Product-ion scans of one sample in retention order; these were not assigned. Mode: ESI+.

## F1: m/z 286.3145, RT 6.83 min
- S (>33%): 84.9633 185.9087 190.9792 198.9152 230.9372 233.8953 240.9266 244.8937 251.9102 252.9451

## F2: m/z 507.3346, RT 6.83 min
- S (>33%): 507.3353
- M (8-33%): 311.1990 330.3882 349.1877 375.3543 387.8333 399.1713 415.1796 461.2600 502.0230

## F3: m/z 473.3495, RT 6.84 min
- S (>33%): 473.3513
- M (8-33%): 106.0758 135.0034 331.3258 363.2615 384.1501
- W (<8%): 202.0597 347.1341 396.8327 398.9129

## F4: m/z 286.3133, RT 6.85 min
- S (>33%): 157.9198 186.9386 198.9149 215.0635 216.9250 230.9251 234.9456 251.8976 269.9194 284.3441

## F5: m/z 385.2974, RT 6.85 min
- S (>33%): 385.2965
- M (8-33%): 182.9816 230.9281 233.0378 241.1614 246.9285 262.8805 324.9019 328.3295 330.3846

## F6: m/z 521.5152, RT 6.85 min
- S (>33%): 104.1098 184.0750 481.0903
- M (8-33%): 395.9848 451.4943 479.0972 480.4809 506.3615 507.4986 507.5235

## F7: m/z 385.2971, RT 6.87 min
- S (>33%): 385.2995
- M (8-33%): 151.1439 181.9680 271.3391 292.8937 295.1870 295.8336 310.9252 325.2427 333.8592

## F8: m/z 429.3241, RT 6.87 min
- S (>33%): 429.3258
- M (8-33%): 109.1020 123.0788 208.9753 253.1658 270.2530 324.3242 331.2208 333.2231 340.2165

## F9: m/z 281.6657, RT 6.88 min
- S (>33%): 121.0296 162.9484 182.0325 184.0742 200.9494 231.0703 236.9949 242.9232 243.9043 249.9368

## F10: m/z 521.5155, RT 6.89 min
- S (>33%): 104.1088 184.0753 451.4996
- M (8-33%): 105.1187 445.9380 464.8059 506.3636 507.3664 507.5077 519.3355

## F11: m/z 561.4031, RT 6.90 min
- S (>33%): 561.4068
- M (8-33%): 165.0819 196.1374 269.9488 290.2193 332.9071 348.3588 432.4850 451.9892 539.8176

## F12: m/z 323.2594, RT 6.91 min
- S (>33%): 97.9959 112.9925 136.9303 234.8734 249.9147 263.3228 263.9270 268.1664 278.2219 298.9155

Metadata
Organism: Homo sapiens
Mass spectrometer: maXis
Study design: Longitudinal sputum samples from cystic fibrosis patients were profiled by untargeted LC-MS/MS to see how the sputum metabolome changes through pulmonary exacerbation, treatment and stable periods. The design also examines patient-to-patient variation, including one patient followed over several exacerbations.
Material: sputum
Method: Bruker maXis qTOF, positive mode, LC-MS/MS
Extract: ethyl acetate then methanol
Clinical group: cystic fibrosis
Project: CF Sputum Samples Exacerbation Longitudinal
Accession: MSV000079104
